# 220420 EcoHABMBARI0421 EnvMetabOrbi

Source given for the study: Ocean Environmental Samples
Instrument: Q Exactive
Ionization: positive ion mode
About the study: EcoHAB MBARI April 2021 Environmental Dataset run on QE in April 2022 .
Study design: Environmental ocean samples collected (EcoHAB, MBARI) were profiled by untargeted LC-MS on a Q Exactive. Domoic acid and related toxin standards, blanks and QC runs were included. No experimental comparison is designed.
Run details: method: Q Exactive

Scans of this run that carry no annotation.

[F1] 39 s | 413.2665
{"peaks": [[110.0603, 55], [126.0551, 64], [138.0550, 54], [272.2009, 59], [377.0923, 70], [378.1272, 100], [395.1055, 61], [395.1494, 95], [396.0958, 64], [396.1407, 80]]}

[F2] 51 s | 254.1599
{"peaks": [[87.0445, 90], [99.0439, 53], [109.0284, 58], [127.0389, 81], [141.0544, 100], [169.0501, 66], [194.0816, 51], [201.0747, 55], [236.0915, 65], [237.1114, 54]]}

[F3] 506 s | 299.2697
{"peaks": [[95.0857, 6], [166.0869, 9], [198.1859, 7], [238.2172, 5], [239.1072, 5], [239.1454, 6], [253.1595, 6], [267.0998, 7], [281.1542, 7], [299.2700, 100]]}

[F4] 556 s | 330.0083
{"peaks": [[98.9842, 9], [268.2638, 15], [269.2670, 100]]}

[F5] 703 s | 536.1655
{"peaks": [[91.0576, 11], [149.0452, 19], [167.0556, 26], [223.0641, 5], [239.0954, 7], [281.0517, 19], [299.0621, 100], [344.9769, 15], [359.0285, 7], [415.0382, 14]]}
